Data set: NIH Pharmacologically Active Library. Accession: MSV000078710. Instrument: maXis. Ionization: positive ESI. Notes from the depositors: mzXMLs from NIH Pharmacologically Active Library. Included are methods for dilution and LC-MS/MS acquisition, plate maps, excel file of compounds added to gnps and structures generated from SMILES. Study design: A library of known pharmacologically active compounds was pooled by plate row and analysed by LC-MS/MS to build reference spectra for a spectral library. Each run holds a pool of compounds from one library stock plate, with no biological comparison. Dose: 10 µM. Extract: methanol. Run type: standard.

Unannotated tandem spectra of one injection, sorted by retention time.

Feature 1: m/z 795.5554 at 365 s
• 537.375=100%
• 538.397=68%
• 539.389=67%
• 483.362=56%
• 107.964=53%
• 223.023=51%
• 678.888=45%
• 133.089=43%
• 703.354=43%
• 541.385=42%
• 275.200=41%
• 338.834=40%
• 395.361=40%
• 537.406=40%
• 564.817=40%
• 676.722=40%
• 275.061=38%
• 278.913=37%
• 433.843=37%
• 270.076=35%
• 372.179=34%
• 793.478=34%
• 259.929=33%
• 314.766=33%
• 670.703=33%
• 726.375=33%
• 788.613=33%
• 593.928=32%
• 728.460=31%
• 536.432=30%
• 238.142=29%
• 483.318=29%
• 607.298=28%
• 123.120=27%
• 704.453=27%
• 569.376=26%

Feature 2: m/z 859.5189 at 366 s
• 537.398=100%
• 415.769=96%
• 130.005=93%
• 344.060=93%
• 552.824=93%
• 389.820=91%
• 626.967=89%
• 175.811=87%
• 313.165=87%
• 554.111=87%
• 649.432=87%
• 774.416=87%
• 371.174=84%
• 345.146=82%
• 357.821=82%
• 413.451=82%
• 581.422=80%
• 722.074=80%
• 90.070=78%
• 740.031=76%
• 744.462=76%
• 774.203=76%
• 355.318=73%
• 463.258=73%
• 572.768=73%
• 540.395=71%
• 727.308=71%
• 348.270=69%
• 378.004=69%
• 521.068=69%
• 386.264=67%
• 657.962=67%
• 401.926=64%
• 460.850=64%
• 658.971=62%
• 385.243=60%

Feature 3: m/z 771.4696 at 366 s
• 419.226=100%
• 215.091=95%
• 230.145=90%
• 368.357=87%
• 155.069=81%
• 214.111=77%
• 557.025=77%
• 730.635=76%
• 139.133=74%
• 423.148=73%
• 713.419=73%
• 287.917=71%
• 464.999=69%
• 199.099=68%
• 69.954=66%
• 119.051=66%
• 538.776=66%
• 634.099=66%
• 445.836=65%
• 546.542=65%
• 547.730=65%
• 769.597=65%
• 184.157=63%
• 376.334=63%
• 729.489=63%
• 141.086=61%
• 400.865=61%
• 538.120=61%
• 709.628=61%
• 409.491=60%
• 195.070=58%
• 264.078=58%
• 420.229=58%
• 685.322=58%
• 612.223=56%
• 685.405=56%

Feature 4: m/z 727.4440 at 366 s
• 641.357=100%
• 199.095=65%
• 520.142=65%
• 642.348=61%
• 419.175=54%
• 227.126=52%
• 335.143=52%
• 435.221=52%
• 175.033=51%
• 238.978=49%
• 685.109=48%
• 430.929=47%
• 434.776=47%
• 480.295=47%
• 278.850=46%
• 450.834=45%
• 641.452=45%
• 298.973=44%
• 361.201=44%
• 491.836=44%
• 517.567=44%
• 609.822=44%
• 648.463=44%
• 142.054=43%
• 264.933=43%
• 665.918=43%
• 259.117=41%
• 368.739=41%
• 336.142=40%
• 353.853=40%
• 400.056=40%
• 464.244=40%
• 479.231=40%
• 493.811=40%
• 683.891=40%
• 387.270=39%

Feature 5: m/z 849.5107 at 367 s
• 537.394=100%
• 538.394=34%
• 539.391=22%
• 335.127=14%
• 527.878=8%
• 336.124=6%
• 563.928=6%
• 249.265=6%
• 497.537=5%
• 214.058=5%
• 335.172=5%
• 369.202=5%
• 192.897=5%
• 740.611=5%
• 142.929=5%
• 345.024=5%
• 366.953=5%
• 518.409=5%
• 570.350=5%
• 462.967=4%
• 488.786=4%
• 540.405=4%
• 664.024=4%
• 415.027=4%
• 646.675=4%
• 233.959=4%
• 569.357=4%
• 301.137=4%
• 447.316=4%
• 807.998=4%
• 107.968=4%
• 511.170=4%
• 513.996=4%
• 656.098=4%
• 807.974=4%
• 269.985=4%

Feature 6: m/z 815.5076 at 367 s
• 537.393=100%
• 538.399=45%
• 539.390=13%
• 815.511=10%
• 301.140=6%
• 302.139=4%
• 540.402=4%
• 141.900=3%
• 425.908=3%

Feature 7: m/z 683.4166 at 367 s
• 679.479=100%
• 597.307=89%
• 654.427=86%
• 230.129=79%
• 233.192=79%
• 477.077=79%
• 215.099=76%
• 125.058=74%
• 173.080=74%
• 407.166=74%
• 236.110=73%
• 279.043=73%
• 243.123=70%
• 382.121=70%
• 439.195=70%
• 679.941=69%
• 287.142=66%
• 419.225=66%
• 406.191=64%
• 408.814=64%
• 557.269=63%
• 149.102=60%
• 220.989=60%
• 165.900=59%
• 334.251=59%
• 371.166=59%
• 221.081=57%
• 257.132=57%
• 331.163=57%
• 488.157=57%
• 567.208=57%
• 576.494=57%
• 133.065=56%
• 184.105=56%
• 200.100=56%
• 290.119=56%

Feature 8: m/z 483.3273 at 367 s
• 237.136=100%
• 238.141=96%
• 156.060=50%
• 373.128=50%
• 446.861=50%
• 206.920=46%
• 105.073=44%
• 237.087=44%
• 96.058=42%
• 428.256=42%
• 111.013=41%
• 149.090=39%
• 407.230=39%
• 329.292=38%
• 208.826=35%
• 435.362=35%
• 143.858=33%
• 146.081=33%
• 362.865=33%
• 221.943=32%
• 193.090=31%
• 288.883=31%
• 302.189=30%
• 444.949=30%
• 327.243=28%
• 141.065=27%
• 387.062=27%
• 135.117=26%
• 323.699=26%
• 384.209=26%
• 403.775=26%
• 227.910=25%
• 299.789=25%
• 460.081=25%
• 156.891=24%
• 306.136=24%

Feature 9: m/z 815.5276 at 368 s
• 537.393=100%
• 538.394=26%
• 539.393=18%
• 540.391=3%

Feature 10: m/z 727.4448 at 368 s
• 214.114=100%
• 331.171=100%
• 301.142=73%
• 230.117=70%
• 96.892=66%
• 259.143=62%
• 303.128=62%
• 595.423=62%
• 189.073=60%
• 98.030=57%
• 643.364=57%
• 188.067=56%
• 228.129=56%
• 261.047=56%
• 276.128=56%
• 520.814=56%
• 671.203=56%
• 143.029=55%
• 185.069=55%
• 368.869=55%
• 464.255=55%
• 163.827=53%
• 179.101=53%
• 399.185=53%
• 436.193=53%
• 642.320=53%
• 212.808=52%
• 284.063=52%
• 405.906=52%
• 642.377=52%
• 687.310=52%
• 341.017=49%
• 360.205=49%
• 509.250=49%
• 687.493=49%
• 656.368=48%

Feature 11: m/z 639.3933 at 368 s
• 361.186=100%
• 362.190=49%
• 553.298=38%
• 297.065=33%
• 199.095=22%
• 215.087=19%
• 279.054=19%
• 261.045=18%
• 554.289=18%
• 171.062=17%
• 513.271=17%
• 301.143=16%
• 271.155=16%
• 127.038=15%
• 357.184=13%
• 186.996=13%
• 232.093=13%
• 506.340=13%
• 186.079=12%
• 381.128=12%
• 214.116=12%
• 235.064=12%
• 360.439=12%
• 362.263=12%
• 180.856=12%
• 216.099=12%
• 280.055=12%
• 309.128=12%
• 315.184=12%
• 514.271=12%
• 169.083=11%
• 419.230=11%
• 279.725=11%
• 313.962=11%
• 361.104=11%
• 160.996=11%

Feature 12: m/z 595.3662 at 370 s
• 509.273=100%
• 243.121=37%
• 331.173=34%
• 155.066=32%
• 315.182=32%
• 215.090=27%
• 359.344=25%
• 113.887=25%
• 200.120=25%
• 230.108=23%
• 142.056=22%
• 185.078=22%
• 234.187=22%
• 385.162=22%
• 199.092=22%
• 247.014=22%
• 77.884=22%
• 127.040=22%
• 193.071=22%
• 343.351=21%
• 505.816=21%
• 527.275=21%
• 100.047=20%
• 581.264=20%
• 125.058=20%
• 171.067=20%
• 225.106=20%
• 260.134=20%
• 227.120=19%
• 244.135=19%
• 245.093=19%
• 317.683=19%
• 587.774=19%
• 466.112=19%
• 493.581=19%
• 564.046=19%

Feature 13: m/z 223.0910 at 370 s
• 129.025=100%
• 93.991=59%
• 145.019=55%
• 166.054=51%
• 146.025=50%
• 137.005=49%
• 164.986=49%
• 180.003=48%
• 98.937=47%
• 121.005=44%
• 194.090=43%
• 198.922=41%
• 94.943=40%
• 134.941=39%
• 171.153=39%
• 110.069=37%
• 149.032=36%
• 151.078=36%
• 182.081=36%
• 145.002=33%
• 149.015=31%
• 160.988=31%
• 187.029=30%
• 109.998=26%
• 221.199=25%
• 103.051=16%
• 176.823=15%
• 121.022=9%

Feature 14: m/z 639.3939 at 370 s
• 553.300=100%
• 155.066=76%
• 554.292=71%
• 375.196=66%
• 197.007=56%
• 214.117=54%
• 218.077=53%
• 287.147=53%
• 273.134=49%
• 111.041=49%
• 301.134=41%
• 199.095=40%
• 200.091=40%
• 186.084=39%
• 170.090=35%
• 304.037=35%
• 513.263=35%
• 469.776=34%
• 189.019=33%
• 276.115=32%
• 315.180=32%
• 216.083=31%
• 265.024=31%
• 444.668=31%
• 183.095=31%
• 207.001=30%
• 303.027=30%
• 453.284=30%
• 560.337=29%
• 172.065=29%
• 158.065=28%
• 616.027=28%
• 363.112=28%
• 633.757=28%
• 189.060=27%
• 207.935=27%

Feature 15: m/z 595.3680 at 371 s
• 509.273=100%
• 155.068=28%
• 243.128=27%
• 259.108=26%
• 331.173=26%
• 127.035=23%
• 216.992=21%
• 171.060=20%
• 483.034=19%
• 303.161=18%
• 318.944=18%
• 247.114=17%
• 89.066=17%
• 122.146=17%
• 199.095=17%
• 375.198=17%
• 188.070=16%
• 229.128=16%
• 215.092=15%
• 385.322=15%
• 556.344=15%
• 214.120=15%
• 287.147=15%
• 142.055=15%
• 220.998=15%
• 418.457=15%
• 508.685=15%
• 557.547=15%
• 169.089=14%
• 274.131=14%
• 301.137=14%
• 332.173=14%
• 404.188=14%
• 407.275=14%
• 522.724=14%
• 593.681=14%

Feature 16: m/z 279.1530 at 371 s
• 149.022=100%
• 121.029=26%
• 150.028=11%
• 50.996=5%
• 134.106=5%
• 122.034=5%
• 83.913=5%
• 144.959=4%
• 131.071=4%
• 119.114=4%
• 55.074=4%
• 123.027=4%
• 225.151=4%
• 112.083=3%
• 197.122=3%
• 148.949=3%
• 69.937=3%
• 148.981=3%
• 149.078=3%
• 208.964=3%
• 151.028=3%
• 172.107=3%
• 182.065=3%
• 233.037=3%
• 240.078=3%

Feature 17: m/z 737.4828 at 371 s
• 537.384=100%
• 301.135=89%
• 489.684=72%
• 446.290=68%
• 158.970=65%
• 109.098=63%
• 649.453=51%
• 338.911=47%
• 385.185=47%
• 257.988=46%
• 476.095=46%
• 539.424=46%
• 549.077=46%
• 171.064=45%
• 481.369=45%
• 723.107=45%
• 219.138=44%
• 288.921=44%
• 370.917=43%
• 77.886=42%
• 442.706=42%
• 251.141=41%
• 497.329=41%
• 500.490=41%
• 236.003=40%
• 471.067=40%
• 733.527=40%
• 392.312=39%
• 444.156=37%
• 216.977=35%
• 433.752=35%
• 566.725=35%
• 171.004=34%
• 407.186=34%
• 577.350=34%
• 297.125=33%

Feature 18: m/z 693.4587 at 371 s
• 616.367=100%
• 525.287=96%
• 304.005=95%
• 330.800=93%
• 548.369=93%
• 572.330=89%
• 402.233=87%
• 648.286=87%
• 176.028=84%
• 182.086=84%
• 573.278=84%
• 334.026=82%
• 364.191=82%
• 655.377=82%
• 535.824=80%
• 301.138=78%
• 399.181=76%
• 530.713=76%
• 297.190=75%
• 526.293=75%
• 371.186=73%
• 407.178=73%
• 665.523=71%
• 665.847=71%
• 266.123=69%
• 375.196=69%
• 407.898=69%
• 420.181=67%
• 428.257=67%
• 655.207=67%
• 413.266=65%
• 649.432=65%
• 307.259=64%
• 496.358=64%
• 619.534=64%
• 578.757=62%

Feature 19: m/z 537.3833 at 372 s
• 537.390=100%
• 278.980=17%
• 210.974=17%
• 140.144=15%
• 158.018=14%
• 200.889=14%
• 345.139=14%
• 198.003=14%
• 235.007=14%
• 275.801=13%
• 96.887=12%
• 119.086=12%
• 535.350=12%
• 216.982=12%
• 492.299=12%
• 192.839=11%
• 269.243=11%
• 190.939=11%
• 316.099=11%
• 433.947=11%
• 321.929=11%
• 159.103=10%
• 370.090=10%
• 283.245=10%
• 283.845=10%
• 129.987=10%
• 163.127=10%
• 420.254=10%
• 123.118=10%
• 293.244=10%
• 335.140=10%
• 354.040=10%
• 385.175=10%
• 99.046=9%
• 126.946=9%
• 197.130=9%

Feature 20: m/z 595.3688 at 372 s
• 243.119=100%
• 509.270=99%
• 199.097=91%
• 171.059=69%
• 303.147=66%
• 331.185=64%
• 200.100=58%
• 259.109=57%
• 127.030=53%
• 423.213=52%
• 348.163=51%
• 469.234=49%
• 60.036=47%
• 547.837=47%
• 155.069=46%
• 156.069=44%
• 423.758=44%
• 186.083=42%
• 510.275=42%
• 184.101=41%
• 198.973=41%
• 244.126=41%
• 246.104=40%
• 257.125=40%
• 294.233=40%
• 524.291=40%
• 117.111=38%
• 196.898=38%
• 125.058=37%
• 227.130=37%
• 288.140=37%
• 324.832=37%
• 397.394=37%
• 412.056=37%
• 512.832=37%
• 555.007=37%

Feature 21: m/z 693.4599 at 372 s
• 301.138=100%
• 558.675=100%
• 674.518=100%
• 291.158=98%
• 355.131=98%
• 419.180=98%
• 555.997=92%
• 275.094=90%
• 469.888=90%
• 244.123=88%
• 403.144=84%
• 580.376=84%
• 421.013=82%
• 505.172=82%
• 466.176=78%
• 602.374=78%
• 622.435=78%
• 307.109=76%
• 667.265=76%
• 103.035=74%
• 347.042=74%
• 349.136=74%
• 355.168=74%
• 400.949=74%
• 294.134=70%
• 423.046=70%
• 517.898=70%
• 618.979=70%
• 181.065=68%
• 324.018=66%
• 433.060=66%
• 436.197=66%
• 457.149=66%
• 578.364=66%
• 525.302=64%
• 537.382=64%

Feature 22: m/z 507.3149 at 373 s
• 155.067=100%
• 302.127=63%
• 381.194=62%
• 314.802=54%
• 421.219=53%
• 216.113=52%
• 87.008=51%
• 311.038=50%
• 199.098=48%
• 207.009=47%
• 422.219=47%
• 128.045=46%
• 171.064=45%
• 493.218=45%
• 418.058=44%
• 202.105=43%
• 259.115=43%
• 314.855=42%
• 485.233=42%
• 135.078=41%
• 207.212=40%
• 318.240=38%
• 107.964=37%
• 105.033=36%
• 279.007=35%
• 443.205=35%
• 468.220=35%
• 95.079=34%
• 184.114=34%
• 253.871=33%
• 272.246=33%
• 332.362=33%
• 496.131=33%
• 247.014=32%
• 277.128=32%
• 438.120=32%

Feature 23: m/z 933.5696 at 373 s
• 537.391=100%
• 419.181=43%
• 538.396=36%
• 539.394=17%
• 420.187=10%
• 285.114=6%
• 107.970=4%
• 741.614=4%
• 540.388=4%
• 376.995=4%
• 421.892=4%
• 369.244=4%
• 267.040=4%
• 537.281=4%
• 781.852=4%
• 481.142=3%
• 492.123=3%
• 516.200=3%
• 525.084=3%
• 592.334=3%
• 368.896=3%
• 538.523=3%
• 220.986=3%
• 734.352=3%
• 224.969=3%
• 422.759=3%
• 539.766=3%
• 421.191=3%
• 557.330=3%

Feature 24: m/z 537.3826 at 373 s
• 537.389=100%
• 176.955=7%
• 369.431=7%
• 315.063=6%
• 298.908=6%
• 473.259=6%
• 333.153=6%
• 248.891=6%
• 323.227=6%
• 394.356=6%
• 407.278=6%
• 121.103=5%
• 157.988=5%
• 407.732=5%
• 327.150=5%
• 385.172=5%
• 404.195=5%
• 194.953=5%
• 239.135=5%
• 252.142=5%
• 261.098=5%
• 337.110=5%
• 128.952=5%
• 234.990=5%
• 365.928=5%
• 119.083=5%
• 341.826=5%
• 387.219=5%
• 225.154=5%
• 239.089=5%
• 266.838=5%
• 189.134=4%
• 194.240=4%
• 288.877=4%

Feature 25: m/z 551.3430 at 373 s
• 287.140=100%
• 465.244=82%
• 171.060=64%
• 155.070=59%
• 199.096=56%
• 351.983=55%
• 200.099=54%
• 331.172=46%
• 127.033=41%
• 216.104=40%
• 243.156=40%
• 498.835=40%
• 318.855=39%
• 498.257=39%
• 232.090=38%
• 257.138=37%
• 549.814=37%
• 185.080=36%
• 259.121=36%
• 451.899=36%
• 471.853=36%
• 477.512=36%
• 182.019=36%
• 142.040=35%
• 433.242=35%
• 466.257=35%
• 546.068=35%
• 156.078=34%
• 186.081=34%
• 341.944=34%
• 378.321=34%
• 137.135=33%
• 218.074=33%
• 328.747=33%
• 142.056=32%
• 203.087=32%

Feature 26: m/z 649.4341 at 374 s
• 403.184=100%
• 70.894=81%
• 616.411=78%
• 355.210=67%
• 213.055=63%
• 319.182=61%
• 315.201=60%
• 335.391=60%
• 313.039=58%
• 509.709=57%
• 482.789=56%
• 537.398=56%
• 236.049=54%
• 268.052=53%
• 463.267=51%
• 540.020=51%
• 324.226=49%
• 381.086=49%
• 443.284=49%
• 499.257=49%
• 508.972=49%
• 605.083=49%
• 633.362=49%
• 428.516=47%
• 538.396=47%
• 146.005=46%
• 484.487=46%
• 647.465=44%
• 493.187=42%
• 498.025=42%
• 509.322=42%
• 603.410=42%
• 200.092=39%
• 539.391=39%
• 639.362=38%

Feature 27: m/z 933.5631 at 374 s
• 537.393=100%
• 419.177=46%
• 538.395=46%
• 539.387=18%
• 699.848=15%
• 315.197=15%
• 322.883=12%
• 285.087=12%
• 620.628=11%
• 421.225=10%
• 483.577=10%
• 421.164=10%
• 522.792=9%
• 587.422=9%
• 780.413=9%
• 788.703=9%
• 420.186=9%
• 421.324=9%
• 687.910=9%
• 439.746=9%
• 226.949=9%
• 417.163=9%
• 129.982=9%
• 426.183=8%
• 457.778=8%
• 517.327=8%
• 728.495=8%
• 301.066=8%
• 422.321=8%
• 540.409=8%
• 378.306=8%
• 511.517=8%
• 257.269=8%
• 335.380=8%
• 553.385=8%
• 579.949=8%

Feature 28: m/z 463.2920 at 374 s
• 377.189=100%
• 307.936=72%
• 267.163=60%
• 235.199=54%
• 113.069=51%
• 378.184=51%
• 227.756=49%
• 215.085=48%
• 295.179=48%
• 173.108=47%
• 216.099=47%
• 249.007=46%
• 127.044=45%
• 263.047=45%
• 391.212=44%
• 111.040=43%
• 171.069=43%
• 253.078=43%
• 129.042=42%
• 210.217=42%
• 294.045=42%
• 133.059=41%
• 188.061=41%
• 285.958=41%
• 343.414=41%
• 376.307=41%
• 407.178=41%
• 410.147=41%
• 199.087=40%
• 363.138=40%
• 328.970=39%
• 378.213=39%
• 172.073=38%
• 245.025=38%
• 453.487=38%
• 259.977=36%

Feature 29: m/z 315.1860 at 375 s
• 126.954=100%
• 307.164=67%
• 245.087=63%
• 158.092=62%
• 203.150=58%
• 126.013=57%
• 134.946=57%
• 179.075=57%
• 121.064=56%
• 101.860=55%
• 232.057=55%
• 158.932=54%
• 106.034=53%
• 121.101=51%
• 162.971=51%
• 149.025=49%
• 110.976=48%
• 262.056=48%
• 101.957=47%
• 204.140=47%
• 231.045=47%
• 197.127=46%
• 132.997=45%
• 154.064=44%
• 223.109=44%
• 144.961=43%
• 216.980=43%
• 197.105=42%
• 260.049=42%
• 274.194=42%
• 131.087=41%
• 169.058=41%
• 198.126=41%
• 198.976=41%
• 219.176=41%
• 187.113=40%

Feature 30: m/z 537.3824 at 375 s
• 369.205=100%
• 177.130=82%
• 132.997=73%
• 418.241=67%
• 216.977=65%
• 165.091=62%
• 421.446=58%
• 163.970=56%
• 290.150=55%
• 251.132=53%
• 263.836=53%
• 349.940=53%
• 385.185=53%
• 444.920=53%
• 75.054=51%
• 333.244=51%
• 158.095=50%
• 452.119=50%
• 267.105=47%
• 360.360=47%
• 441.806=47%
• 200.072=46%
• 371.228=46%
• 400.901=46%
• 518.382=46%
• 218.025=44%
• 360.934=44%
• 394.155=44%
• 531.896=44%
• 254.985=42%
• 292.858=42%
• 294.861=42%
• 535.156=42%
• 240.924=41%
• 350.346=41%
• 234.992=40%

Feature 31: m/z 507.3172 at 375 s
• 319.900=100%
• 243.115=91%
• 505.332=88%
• 156.077=86%
• 136.909=84%
• 238.837=84%
• 255.150=83%
• 405.842=83%
• 75.952=80%
• 408.122=78%
• 311.315=75%
• 226.116=73%
• 121.919=72%
• 259.127=72%
• 125.055=70%
• 155.066=70%
• 243.079=70%
• 139.079=69%
• 171.093=69%
• 280.885=69%
• 340.334=69%
• 145.076=67%
• 155.990=67%
• 235.841=67%
• 424.151=67%
• 200.103=66%
• 262.096=66%
• 282.184=66%
• 110.032=64%
• 171.060=64%
• 141.072=62%
• 231.121=62%
• 394.151=62%
• 423.213=62%
• 481.242=62%
• 215.090=61%

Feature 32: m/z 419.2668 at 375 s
• 181.040=100%
• 333.162=84%
• 357.859=75%
• 293.132=73%
• 279.788=65%
• 143.093=60%
• 308.149=60%
• 142.052=58%
• 112.053=55%
• 314.219=55%
• 145.102=50%
• 171.056=50%
• 173.997=50%
• 292.344=50%
• 102.092=49%
• 224.965=47%
• 374.290=47%
• 125.093=46%
• 387.387=45%
• 203.150=44%
• 307.155=42%
• 319.157=42%
• 336.953=42%
• 377.157=42%
• 144.040=41%
• 221.075=41%
• 243.193=41%
• 215.160=40%
• 346.860=40%
• 371.922=40%
• 333.982=39%
• 242.183=37%
• 242.986=37%
• 385.052=37%
• 236.875=36%
• 290.167=35%

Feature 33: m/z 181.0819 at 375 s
• 107.049=100%
• 108.050=39%
• 142.926=23%
• 143.003=18%
• 108.851=15%
• 89.966=10%
• 126.986=9%
• 108.146=9%
• 109.112=6%

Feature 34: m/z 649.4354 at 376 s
• 537.379=100%
• 538.386=63%
• 559.569=55%
• 316.209=52%
• 357.178=46%
• 133.038=45%
• 607.342=45%
• 306.244=41%
• 376.666=41%
• 315.187=40%
• 210.191=38%
• 211.909=37%
• 283.265=37%
• 327.222=37%
• 184.885=36%
• 300.931=36%
• 292.154=35%
• 365.265=35%
• 647.451=35%
• 361.203=33%
• 495.830=33%
• 630.375=33%
• 360.329=32%
• 375.250=32%
• 597.771=32%
• 646.589=31%
• 372.218=30%
• 493.293=30%
• 269.978=29%
• 331.169=29%
• 341.120=28%
• 298.853=25%
• 320.107=25%
• 322.236=25%
• 454.802=24%
• 604.393=24%

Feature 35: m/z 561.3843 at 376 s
• 381.227=100%
• 318.809=98%
• 456.860=98%
• 132.830=96%
• 377.219=94%
• 234.907=91%
• 332.159=91%
• 451.972=89%
• 195.822=87%
• 391.185=87%
• 297.928=83%
• 491.488=83%
• 227.279=79%
• 394.222=79%
• 496.575=79%
• 501.150=79%
• 418.885=77%
• 444.110=77%
• 123.041=75%
• 282.267=75%
• 363.810=75%
• 519.326=75%
• 221.022=70%
• 255.087=68%
• 301.142=68%
• 336.709=68%
• 494.524=68%
• 261.028=66%
• 333.241=66%
• 393.176=66%
• 517.341=66%
• 382.834=64%
• 550.356=64%
• 393.207=62%
• 550.417=62%
• 497.232=60%

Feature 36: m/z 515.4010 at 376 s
• 143.015=100%
• 105.000=28%
• 119.018=24%
• 409.503=21%
• 89.006=18%
• 248.253=18%
• 184.136=17%
• 368.361=17%
• 115.023=17%
• 161.032=17%
• 381.962=17%
• 347.079=16%
• 460.551=16%
• 117.074=16%
• 107.082=15%
• 114.034=15%
• 261.990=15%
• 401.787=15%
• 164.057=15%
• 468.121=15%
• 362.843=14%
• 423.181=14%
• 450.099=14%
• 483.306=14%
• 142.958=13%
• 225.151=13%
• 403.060=13%
• 408.662=13%
• 133.029=13%
• 216.901=13%
• 244.116=13%
• 484.282=13%
• 171.948=13%
• 234.992=13%
• 329.068=13%
• 484.681=13%

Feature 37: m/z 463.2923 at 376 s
• 223.074=100%
• 337.185=87%
• 215.084=81%
• 114.093=73%
• 127.044=72%
• 206.045=72%
• 139.072=69%
• 337.092=69%
• 357.841=67%
• 391.217=66%
• 288.160=64%
• 326.294=64%
• 374.849=64%
• 351.185=63%
• 236.888=61%
• 241.879=61%
• 284.070=61%
• 114.136=59%
• 200.191=59%
• 369.191=59%
• 380.935=59%
• 137.103=58%
• 309.174=56%
• 337.172=56%
• 383.165=56%
• 385.299=56%
• 223.119=55%
• 378.190=55%
• 204.030=53%
• 277.012=53%
• 385.166=53%
• 452.183=53%
• 156.075=52%
• 278.213=52%
• 389.180=52%
• 311.741=50%

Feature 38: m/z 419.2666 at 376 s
• 291.019=100%
• 183.100=90%
• 145.079=84%
• 288.096=84%
• 366.347=84%
• 144.966=81%
• 296.145=79%
• 325.224=74%
• 131.085=71%
• 294.335=71%
• 316.861=71%
• 352.810=71%
• 293.131=69%
• 191.897=67%
• 370.799=67%
• 302.674=66%
• 172.923=64%
• 179.040=64%
• 286.858=64%
• 344.895=62%
• 155.064=60%
• 157.068=60%
• 196.918=59%
• 273.993=57%
• 171.192=55%
• 270.856=53%
• 292.117=52%
• 326.139=52%
• 207.261=50%
• 382.390=48%
• 417.293=48%
• 119.838=47%
• 242.890=47%
• 124.969=45%
• 348.182=45%
• 377.200=45%

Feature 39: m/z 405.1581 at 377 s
• 133.064=100%
• 160.992=50%
• 119.068=50%
• 193.124=47%
• 227.051=45%
• 240.989=45%
• 134.067=44%
• 160.119=44%
• 254.163=41%
• 304.120=40%
• 367.201=40%
• 238.023=39%
• 253.066=39%
• 184.074=39%
• 157.888=36%
• 329.820=36%
• 255.106=34%
• 341.232=34%
• 107.964=33%
• 204.979=33%
• 271.147=33%
• 135.069=30%
• 301.146=30%
• 231.148=29%
• 295.169=29%
• 131.005=28%
• 313.307=25%
• 237.918=24%
• 286.837=24%
• 89.045=22%
• 277.138=22%
• 233.120=20%
• 323.245=20%
• 279.050=19%
• 388.246=19%
• 158.988=13%

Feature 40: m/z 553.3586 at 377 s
• 551.348=100%
• 313.186=19%
• 436.946=19%
• 497.254=18%
• 118.000=18%
• 390.135=18%
• 215.088=17%
• 297.281=16%
• 377.660=16%
• 218.234=15%
• 255.008=15%
• 354.333=15%
• 117.956=14%
• 236.132=14%
• 297.867=14%
• 287.141=14%
• 306.997=13%
• 316.847=13%
• 316.192=13%
• 334.102=13%
• 351.894=13%
• 123.111=12%
• 436.393=12%
• 315.095=12%
• 342.213=12%
• 263.193=12%
• 303.142=12%
• 382.436=12%
• 488.245=12%
• 199.085=11%
• 184.106=11%
• 400.850=11%
• 512.319=10%
• 298.289=10%
• 505.450=10%
• 349.215=10%
